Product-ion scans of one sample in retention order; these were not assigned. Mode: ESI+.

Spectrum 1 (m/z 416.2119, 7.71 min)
46.062 33 / 70.061 67 / 84.082 33 / 110.066 33 / 111.044 33 / 111.053 33 / 129.096 67 / 244.160 67 / 301.185 100 / 416.215 100

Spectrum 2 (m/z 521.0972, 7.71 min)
70.063 25 / 267.036 25 / 434.071 50 / 521.103 100

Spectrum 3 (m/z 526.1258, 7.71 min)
211.018 60 / 219.038 40 / 231.038 60 / 235.021 40 / 247.028 100 / 294.068 60 / 322.039 40 / 397.078 80 / 397.100 40 / 451.099 60

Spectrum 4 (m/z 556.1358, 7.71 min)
70.060 33 / 141.103 33 / 142.044 33 / 169.092 67 / 177.034 33 / 277.027 100 / 427.096 100 / 427.111 67 / 435.718 67 / 481.102 67

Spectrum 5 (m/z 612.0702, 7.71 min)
70.063 50 / 70.068 25 / 112.047 25 / 136.061 25 / 174.038 75 / 223.078 25 / 296.952 75 / 314.955 75 / 314.984 50 / 466.017 100

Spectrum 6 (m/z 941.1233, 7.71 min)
112.053 4 / 136.064 4 / 444.100 3 / 555.128 4 / 612.084 9 / 788.076 5 / 806.067 7 / 830.082 7 / 923.094 4 / 941.130 100

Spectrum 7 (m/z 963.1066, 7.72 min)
519.920 6 / 634.052 11 / 634.062 6 / 634.105 6 / 696.036 6 / 828.026 6 / 828.071 11 / 941.117 11 / 941.156 17 / 963.100 100

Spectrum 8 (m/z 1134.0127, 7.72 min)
258.104 25 / 272.135 25 / 272.161 75 / 273.175 25 / 274.156 25 / 371.152 25 / 470.228 75 / 488.233 50 / 497.263 100 / 568.319 75

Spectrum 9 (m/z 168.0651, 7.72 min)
98.061 100

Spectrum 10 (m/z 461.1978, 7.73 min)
70.068 67 / 112.087 33 / 120.088 33 / 152.062 67 / 158.052 67 / 158.094 33 / 175.113 100 / 273.114 67 / 273.137 67 / 290.148 100

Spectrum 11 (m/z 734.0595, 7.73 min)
136.064 67 / 232.089 11 / 348.043 11 / 348.062 28 / 348.096 17 / 348.111 11 / 410.031 51 / 410.051 28 / 428.029 22 / 734.066 100

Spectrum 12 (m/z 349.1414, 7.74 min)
84.043 8 / 90.059 5 / 97.028 10 / 98.025 5 / 126.053 5 / 136.059 100 / 137.067 97

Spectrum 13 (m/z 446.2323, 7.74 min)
120.072 20 / 152.048 40 / 152.059 100 / 153.053 20 / 154.063 40 / 171.145 20 / 177.106 20 / 201.080 20 / 211.118 40 / 243.160 20

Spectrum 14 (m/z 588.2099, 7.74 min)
70.066 8 / 152.061 8 / 363.181 4 / 468.197 4 / 469.141 4 / 469.162 8 / 487.158 8 / 526.206 8 / 526.219 4 / 588.211 100

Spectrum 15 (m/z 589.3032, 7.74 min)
70.064 28 / 200.929 14 / 249.048 14 / 328.998 14 / 386.027 14 / 426.988 69 / 470.145 14 / 500.231 14 / 572.252 14 / 589.302 100

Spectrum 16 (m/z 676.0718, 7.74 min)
70.064 33 / 104.051 16 / 132.091 16 / 136.072 16 / 146.061 33 / 329.001 16 / 443.017 33 / 443.052 65 / 541.030 100 / 676.079 49

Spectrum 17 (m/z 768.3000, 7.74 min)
261.121 6 / 466.011 6 / 768.307 100

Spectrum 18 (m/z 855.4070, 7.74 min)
473.167 17 / 501.162 17 / 554.194 17 / 572.205 17 / 572.225 17 / 643.238 69 / 643.284 69 / 756.295 69 / 756.353 100 / 855.400 86

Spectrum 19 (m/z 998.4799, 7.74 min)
470.212 4 / 655.272 4 / 674.056 4 / 855.450 4 / 998.471 100

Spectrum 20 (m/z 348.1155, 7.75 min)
97.028 6 / 136.062 100

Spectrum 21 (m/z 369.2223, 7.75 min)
70.061 67 / 98.051 33 / 112.086 33 / 140.073 33 / 142.938 33 / 157.106 100 / 170.000 100 / 213.126 100 / 254.161 67 / 310.179 67

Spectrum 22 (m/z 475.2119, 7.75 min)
70.069 34 / 84.079 17 / 102.054 34 / 116.066 17 / 158.085 17 / 269.130 34 / 287.126 34 / 304.146 34 / 304.165 34 / 475.217 100

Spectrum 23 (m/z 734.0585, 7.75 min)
136.061 89 / 232.087 9 / 348.075 34 / 409.997 18 / 410.020 43 / 410.046 18 / 428.020 22 / 428.046 37 / 507.983 13 / 734.066 100

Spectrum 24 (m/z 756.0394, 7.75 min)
250.098 25 / 296.942 25 / 376.921 25 / 432.004 25 / 450.013 25 / 450.030 25 / 572.225 100 / 602.975 50 / 621.002 50 / 643.249 75

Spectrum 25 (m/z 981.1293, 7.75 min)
444.094 3 / 652.043 3 / 652.079 6 / 652.114 3 / 830.097 6 / 830.121 4 / 846.048 4 / 846.093 6 / 963.117 3 / 981.124 100

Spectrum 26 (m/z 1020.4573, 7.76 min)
981.141 13 / 1020.460 100

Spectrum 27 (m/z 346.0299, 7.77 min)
70.064 20 / 72.078 20 / 120.956 40 / 124.932 60 / 124.940 60 / 134.031 40 / 136.061 40 / 142.945 100 / 244.079 40 / 244.993 40

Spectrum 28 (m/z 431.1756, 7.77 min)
70.067 100 / 102.053 67 / 127.081 33 / 148.055 67 / 155.077 67 / 209.103 67 / 241.076 67 / 259.084 67 / 259.098 67 / 284.135 67

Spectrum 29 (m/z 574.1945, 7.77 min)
129.097 50 / 286.140 50 / 454.141 50 / 473.142 100 / 473.161 50 / 522.939 50 / 523.280 50 / 556.154 50

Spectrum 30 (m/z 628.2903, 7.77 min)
70.060 6 / 101.077 19 / 235.096 13 / 269.155 13 / 297.167 44 / 324.049 13 / 332.135 32 / 460.187 13 / 460.208 13 / 628.293 100

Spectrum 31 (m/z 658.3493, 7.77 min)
70.064 6 / 129.105 6 / 221.137 6 / 297.194 17 / 500.285 22 / 500.300 11 / 504.268 11 / 526.293 17 / 640.344 11 / 658.340 100

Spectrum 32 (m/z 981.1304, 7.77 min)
152.052 5 / 636.087 4 / 652.053 4 / 652.078 9 / 830.044 9 / 830.093 15 / 846.051 7 / 846.121 7 / 963.133 5 / 981.145 100

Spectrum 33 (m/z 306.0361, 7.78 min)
70.061 100 / 84.039 100

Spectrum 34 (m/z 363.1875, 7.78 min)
84.078 50 / 86.096 50 / 112.040 50 / 129.107 50 / 130.080 50 / 136.059 100 / 148.060 100 / 151.093 50 / 167.064 50 / 247.098 100

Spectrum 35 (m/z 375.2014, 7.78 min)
70.063 50 / 116.072 50 / 136.059 50 / 210.090 50 / 246.182 100 / 246.193 50 / 304.145 50 / 330.151 50 / 358.204 100

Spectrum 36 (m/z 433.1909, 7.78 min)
84.080 100 / 102.047 33 / 102.055 33 / 129.104 100 / 133.058 33 / 144.071 67 / 147.108 67 / 154.046 33 / 262.128 67 / 433.196 100

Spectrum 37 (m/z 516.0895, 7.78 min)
162.014 50 / 179.040 50 / 179.051 50 / 180.083 50 / 208.994 50 / 266.994 50 / 387.039 100

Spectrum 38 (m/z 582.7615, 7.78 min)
70.062 100 / 129.105 100 / 133.060 50 / 221.074 50 / 224.055 50 / 428.034 100 / 458.726 50

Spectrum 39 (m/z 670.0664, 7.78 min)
346.009 25 / 346.038 100 / 447.982 25 / 670.071 25

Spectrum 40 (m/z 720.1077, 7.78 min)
70.066 17 / 136.056 17 / 348.059 52 / 348.077 100

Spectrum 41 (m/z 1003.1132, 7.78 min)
658.088 14 / 674.100 7 / 852.054 14 / 868.048 14 / 868.064 7 / 868.106 14 / 1003.107 100

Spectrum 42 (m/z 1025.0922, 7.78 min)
696.027 13 / 723.977 13 / 874.070 26 / 1025.088 100

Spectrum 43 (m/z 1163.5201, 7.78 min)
1163.013 17 / 1163.401 17 / 1163.516 100 / 1163.579 91 / 1163.636 17 / 1163.698 17 / 1163.890 17 / 1164.000 17

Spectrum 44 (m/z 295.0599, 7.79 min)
74.001 33 / 84.039 33 / 88.040 33 / 112.034 33 / 114.002 33 / 116.007 33 / 117.015 33 / 120.077 33 / 171.016 67 / 214.023 100

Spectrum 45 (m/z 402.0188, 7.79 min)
70.062 50 / 94.025 50 / 108.042 50 / 135.053 50 / 137.062 50 / 151.054 100 / 163.039 50 / 206.052 100 / 384.006 100 / 384.207 100

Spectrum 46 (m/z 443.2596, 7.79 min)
70.061 67 / 84.078 33 / 116.079 67 / 200.095 33 / 201.088 67 / 209.120 33 / 315.149 67 / 315.169 100 / 336.194 67 / 443.256 100

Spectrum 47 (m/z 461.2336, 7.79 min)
70.059 10 / 84.079 10 / 129.057 10 / 129.105 20 / 147.111 20 / 172.104 20 / 218.146 41 / 244.090 30 / 390.208 20 / 461.236 100

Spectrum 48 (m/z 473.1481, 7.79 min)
123.052 49 / 226.070 84 / 238.081 30 / 243.101 49 / 253.038 49 / 270.076 30 / 312.110 40 / 340.096 30 / 353.092 100 / 358.119 83

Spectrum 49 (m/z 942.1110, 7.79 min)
209.055 6 / 330.039 6 / 330.051 6 / 330.077 6 / 473.148 6 / 473.182 6 / 613.057 6 / 636.059 6 / 789.046 9 / 942.107 100

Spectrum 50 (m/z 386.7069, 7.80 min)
70.061 8 / 96.005 8 / 97.030 8 / 113.035 100 / 148.041 16 / 176.998 49 / 184.084 16 / 191.052 16 / 274.977 16 / 289.021 58

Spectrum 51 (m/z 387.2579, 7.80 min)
46.066 25 / 70.063 25 / 113.029 37 / 175.124 49 / 176.996 83 / 197.168 49 / 243.177 37 / 272.167 94 / 289.017 86 / 387.263 100

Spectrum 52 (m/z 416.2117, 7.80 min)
70.067 40 / 71.082 20 / 83.046 20 / 84.079 20 / 101.064 40 / 129.105 40 / 156.076 100 / 301.175 40 / 301.190 60 / 416.212 40

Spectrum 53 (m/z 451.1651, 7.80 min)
84.044 25 / 87.049 12 / 126.056 100 / 189.053 12 / 200.927 16 / 204.088 16 / 213.050 12 / 214.035 44 / 231.067 34 / 248.082 27

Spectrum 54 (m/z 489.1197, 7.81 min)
184.066 33 / 226.077 33 / 238.882 33 / 264.045 100 / 280.085 33 / 360.060 33 / 369.070 33 / 374.097 67 / 378.065 33

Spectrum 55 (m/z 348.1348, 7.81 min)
97.030 6 / 136.064 100

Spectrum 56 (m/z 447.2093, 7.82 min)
60.051 33 / 70.062 33 / 84.080 67 / 85.097 33 / 112.049 67 / 129.104 67 / 136.066 100 / 147.111 100 / 258.133 67 / 276.151 67

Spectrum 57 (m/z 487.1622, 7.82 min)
123.049 18 / 136.062 18 / 184.076 18 / 243.081 18 / 243.094 28 / 243.110 18 / 267.059 18 / 358.103 18 / 358.122 28 / 487.159 100

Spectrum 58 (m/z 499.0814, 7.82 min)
76.042 9 / 122.992 9 / 186.076 9 / 198.021 100 / 235.023 9

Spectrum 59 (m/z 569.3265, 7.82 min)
70.067 11 / 147.118 8 / 169.134 8 / 197.121 15 / 197.133 8 / 199.111 8 / 227.103 11 / 343.229 100 / 423.225 11 / 555.796 11

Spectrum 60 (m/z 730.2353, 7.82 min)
185.086 3 / 222.093 2 / 343.242 2 / 384.150 2 / 384.172 2 / 528.197 4 / 546.204 2 / 546.227 2 / 727.980 2 / 730.245 100

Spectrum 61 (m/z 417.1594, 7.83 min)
70.062 100 / 120.083 20 / 120.962 20 / 122.031 20 / 129.099 20 / 134.036 20 / 155.077 80 / 155.087 40 / 220.004 40 / 284.119 60

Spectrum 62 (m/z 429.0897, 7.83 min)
70.063 5 / 130.052 13 / 136.064 67 / 137.064 100 / 177.030 10 / 179.030 8 / 237.011 8 / 300.033 8 / 300.052 13 / 349.082 15

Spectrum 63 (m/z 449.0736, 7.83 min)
70.063 20 / 129.101 20 / 148.059 20 / 177.061 40 / 221.053 60 / 221.066 40 / 230.990 40 / 233.002 60 / 275.012 40 / 320.040 100

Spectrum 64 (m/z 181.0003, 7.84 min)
54.990 24 / 55.026 12 / 98.976 100

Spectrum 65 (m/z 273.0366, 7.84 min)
69.031 33 / 70.064 33 / 97.030 100 / 98.979 33 / 111.073 33 / 141.093 33 / 158.083 33 / 175.118 67

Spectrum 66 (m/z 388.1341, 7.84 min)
45.035 50 / 84.044 100 / 89.060 100 / 101.057 50 / 111.044 50 / 129.049 50 / 130.049 100 / 147.075 50 / 176.998 50 / 177.998 50

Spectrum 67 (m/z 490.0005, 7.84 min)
70.064 5 / 76.032 5 / 100.044 5 / 112.090 5 / 122.999 5 / 129.109 15 / 147.109 5 / 181.000 10 / 198.031 100 / 344.190 10

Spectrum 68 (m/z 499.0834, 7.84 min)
76.037 8 / 102.057 8 / 129.099 8 / 148.059 8 / 176.990 8 / 198.023 100 / 204.084 8 / 370.075 8

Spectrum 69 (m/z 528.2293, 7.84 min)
70.067 15 / 116.070 15 / 138.051 61 / 168.069 61 / 186.070 31 / 204.086 100 / 227.101 31 / 366.147 31 / 413.167 31 / 528.236 31

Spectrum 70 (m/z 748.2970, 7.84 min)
126.052 39 / 185.090 39 / 204.084 58 / 366.152 58 / 384.150 78 / 528.181 78 / 546.188 100 / 546.214 58 / 546.227 78 / 731.252 58

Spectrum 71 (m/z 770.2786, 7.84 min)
70.060 4 / 670.187 9 / 670.231 4 / 670.260 4 / 767.828 4 / 770.275 100

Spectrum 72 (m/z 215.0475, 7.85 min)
70.069 50 / 125.067 100 / 134.991 50 / 169.067 50

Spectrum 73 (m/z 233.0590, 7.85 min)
56.050 67 / 68.050 33 / 69.043 33 / 70.059 33 / 84.044 33 / 112.022 100 / 125.074 67 / 161.085 100 / 162.084 100 / 169.068 67

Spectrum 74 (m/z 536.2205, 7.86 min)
126.048 67 / 126.058 67 / 147.074 33 / 170.044 33 / 176.985 33 / 176.996 33 / 177.996 33 / 204.092 100 / 415.032 67 / 536.214 100

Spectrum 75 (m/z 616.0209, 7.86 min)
70.069 30 / 72.080 15 / 112.045 15 / 136.057 15 / 208.066 15 / 209.089 15 / 226.081 15 / 314.954 75 / 324.036 100 / 324.064 45

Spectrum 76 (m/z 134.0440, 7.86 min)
88.017 100

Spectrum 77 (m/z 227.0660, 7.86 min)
84.048 50 / 84.078 100 / 97.023 100 / 124.083 50 / 124.994 50 / 184.072 50

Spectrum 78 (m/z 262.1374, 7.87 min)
60.081 7 / 71.075 9 / 84.079 42 / 86.095 43 / 97.027 6 / 158.947 6 / 158.959 6 / 166.948 6 / 184.966 100 / 244.039 8

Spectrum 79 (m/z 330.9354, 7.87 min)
84.043 51 / 100.020 26 / 112.020 100 / 114.039 38 / 125.066 38 / 130.033 51 / 130.041 26 / 169.056 98 / 169.076 51 / 215.054 38

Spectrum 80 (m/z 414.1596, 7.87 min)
70.067 50 / 76.037 50 / 84.046 100 / 102.051 50 / 110.070 100 / 130.046 50 / 142.047 50 / 156.072 100 / 246.087 100 / 264.114 100

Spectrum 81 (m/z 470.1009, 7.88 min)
84.075 50 / 130.051 50 / 163.017 75 / 177.026 75 / 177.037 100 / 231.052 75 / 298.047 75 / 324.021 75 / 324.041 75 / 341.074 50

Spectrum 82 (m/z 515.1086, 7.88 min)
177.028 13 / 208.020 26 / 210.041 13 / 223.076 45 / 223.088 13 / 265.037 13 / 283.030 13 / 386.063 100 / 440.070 20 / 440.087 26

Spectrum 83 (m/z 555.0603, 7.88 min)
70.062 6 / 104.050 6 / 134.036 6 / 227.064 18 / 245.061 65 / 245.074 100 / 245.107 6 / 263.094 60 / 263.133 6 / 266.116 6

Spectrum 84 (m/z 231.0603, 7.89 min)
70.063 100 / 116.066 50

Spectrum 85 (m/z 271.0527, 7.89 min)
83.059 15 / 88.036 15 / 88.044 15 / 110.073 100 / 122.061 15 / 134.046 15 / 134.055 15 / 152.064 15 / 156.025 31

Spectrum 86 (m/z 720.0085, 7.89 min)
86.097 7 / 136.054 14 / 348.061 7 / 427.997 14 / 428.031 100 / 431.125 7

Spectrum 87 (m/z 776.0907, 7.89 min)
231.037 17 / 355.051 67 / 355.075 34 / 484.111 100 / 730.233 51 / 730.256 34

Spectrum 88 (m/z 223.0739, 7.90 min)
56.050 6 / 88.023 100 / 112.052 6 / 134.031 27

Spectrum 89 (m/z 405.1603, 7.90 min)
84.042 19 / 97.027 100 / 101.066 6 / 102.056 8 / 130.049 8 / 176.996 8 / 195.070 8 / 240.104 8 / 241.074 8 / 258.113 19

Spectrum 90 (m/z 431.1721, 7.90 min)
70.065 75 / 97.026 25 / 98.980 25 / 136.064 50 / 137.054 25 / 141.098 25 / 169.098 100 / 199.111 75 / 205.075 25 / 227.101 75

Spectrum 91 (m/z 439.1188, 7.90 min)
100.041 33 / 101.067 33 / 130.080 33 / 147.113 100 / 162.021 33 / 211.114 33 / 239.104 67 / 239.123 67 / 260.108 33 / 284.058 67

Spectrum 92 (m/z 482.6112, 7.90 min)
70.061 100 / 133.058 100 / 133.075 100 / 184.070 100 / 226.166 100 / 231.027 100

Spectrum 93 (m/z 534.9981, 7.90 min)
70.067 50 / 177.000 100 / 228.097 25 / 292.965 25 / 292.979 50 / 292.996 25 / 437.142 25 / 517.251 25

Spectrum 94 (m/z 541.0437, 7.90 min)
70.061 6 / 74.024 6 / 134.041 13 / 185.057 6 / 189.038 6 / 203.044 6 / 213.044 6 / 214.034 13 / 231.050 25 / 249.068 100

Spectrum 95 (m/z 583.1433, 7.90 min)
70.063 100 / 157.041 50 / 211.020 50 / 379.072 50 / 390.083 50 / 454.088 50 / 508.098 50 / 566.110 50 / 583.138 100

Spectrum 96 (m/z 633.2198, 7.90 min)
70.066 100 / 184.070 100

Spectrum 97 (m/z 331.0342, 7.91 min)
72.082 20 / 76.037 20 / 84.043 40 / 112.023 60 / 114.037 60 / 116.016 40 / 130.035 100 / 140.008 40 / 169.059 60 / 215.044 40

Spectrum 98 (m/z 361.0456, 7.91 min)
124.018 67 / 126.033 67 / 134.054 67 / 142.034 100 / 160.040 67 / 181.057 67 / 181.072 67 / 227.052 67 / 254.114 67 / 254.128 67

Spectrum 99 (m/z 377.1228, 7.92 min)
129.101 50 / 148.086 100 / 152.061 50 / 165.109 100 / 185.050 50 / 216.103 50 / 216.121 50 / 244.103 50 / 297.155 50

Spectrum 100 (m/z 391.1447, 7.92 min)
84.042 48 / 101.070 64 / 112.044 64 / 133.060 64 / 142.032 64 / 149.023 80 / 185.052 48 / 228.038 100 / 244.092 48 / 245.053 64

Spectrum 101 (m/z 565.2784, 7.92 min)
86.100 50 / 155.079 50 / 176.992 50 / 195.120 50 / 226.117 50 / 243.140 50 / 273.038 100 / 344.203 100 / 345.197 50 / 362.205 100

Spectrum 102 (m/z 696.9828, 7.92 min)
97.026 100 / 176.985 18 / 177.000 24 / 227.054 6 / 274.961 18 / 292.987 32 / 307.027 18 / 323.074 6 / 372.927 12 / 404.994 65

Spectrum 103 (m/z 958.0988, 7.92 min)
152.047 20 / 152.059 80 / 152.071 20 / 346.049 20 / 613.037 60 / 613.055 40 / 789.027 100 / 789.062 60 / 807.065 60 / 958.087 80

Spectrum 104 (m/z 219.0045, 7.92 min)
65.037 50 / 84.046 100 / 84.080 50

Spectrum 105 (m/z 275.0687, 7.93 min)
72.077 50 / 97.023 50 / 98.983 50 / 99.079 50 / 112.037 50 / 112.111 50 / 114.027 50 / 131.032 100 / 136.058 50 / 172.040 50

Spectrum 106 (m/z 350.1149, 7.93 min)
60.040 28 / 70.067 43 / 84.040 28 / 88.034 28 / 97.024 28 / 130.046 28 / 134.051 28 / 136.059 100 / 136.066 43 / 171.075 43

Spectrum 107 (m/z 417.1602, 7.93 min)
70.066 100 / 116.066 11 / 185.092 11 / 199.097 11 / 199.109 43 / 227.101 21 / 284.086 11 / 284.114 11 / 302.086 11 / 302.100 21

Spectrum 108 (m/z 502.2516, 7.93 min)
70.064 33 / 102.054 33 / 148.064 33 / 184.068 33 / 242.151 33 / 244.147 33 / 244.169 100 / 258.101 33 / 272.172 67 / 272.193 33

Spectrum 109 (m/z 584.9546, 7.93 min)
176.992 100 / 274.961 11 / 292.982 41 / 370.995 5 / 468.952 5

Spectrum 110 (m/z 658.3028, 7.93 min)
86.095 50 / 89.061 50 / 120.080 50 / 133.079 50 / 136.056 100 / 177.002 50 / 218.146 50 / 310.172 50 / 330.049 50 / 334.010 50

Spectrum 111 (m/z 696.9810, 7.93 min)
86.097 8 / 97.027 100 / 176.990 16 / 209.057 8 / 274.966 8 / 292.979 21 / 307.037 16 / 404.994 31 / 405.028 88 / 696.981 12

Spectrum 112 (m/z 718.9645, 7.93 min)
70.070 17 / 314.964 98 / 329.014 17 / 426.989 100 / 427.035 17 / 603.003 8 / 648.982 17 / 684.266 8

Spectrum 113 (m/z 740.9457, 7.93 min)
314.954 13 / 416.895 13 / 416.926 13 / 448.991 100 / 740.947 13

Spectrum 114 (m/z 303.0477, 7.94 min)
70.066 100 / 83.049 50 / 84.043 100 / 85.028 50 / 86.096 50 / 97.028 100 / 98.986 100 / 115.037 100 / 127.037 100 / 169.048 100

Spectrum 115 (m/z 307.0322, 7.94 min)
59.057 33 / 70.069 33 / 97.020 33 / 97.031 33 / 116.008 33 / 140.018 100 / 158.027 33 / 186.014 67 / 186.028 33 / 243.042 67

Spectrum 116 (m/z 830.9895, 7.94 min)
212.093 5 / 405.163 5 / 425.677 5 / 426.995 100 / 506.964 5 / 524.268 5 / 718.958 5 / 769.722 10 / 830.992 20

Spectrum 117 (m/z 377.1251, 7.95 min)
70.067 50 / 84.043 50 / 87.050 50 / 88.040 50 / 102.057 50 / 133.057 100 / 134.044 100 / 165.105 100 / 216.105 100 / 244.103 100

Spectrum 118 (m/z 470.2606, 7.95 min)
84.079 100 / 116.067 8 / 175.111 8 / 177.035 17 / 231.037 8 / 270.064 8 / 341.097 17 / 341.123 8 / 428.884 8 / 470.258 76

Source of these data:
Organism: Homo sapiens
MS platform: ABI Sciex 6600 TripleTOF
Study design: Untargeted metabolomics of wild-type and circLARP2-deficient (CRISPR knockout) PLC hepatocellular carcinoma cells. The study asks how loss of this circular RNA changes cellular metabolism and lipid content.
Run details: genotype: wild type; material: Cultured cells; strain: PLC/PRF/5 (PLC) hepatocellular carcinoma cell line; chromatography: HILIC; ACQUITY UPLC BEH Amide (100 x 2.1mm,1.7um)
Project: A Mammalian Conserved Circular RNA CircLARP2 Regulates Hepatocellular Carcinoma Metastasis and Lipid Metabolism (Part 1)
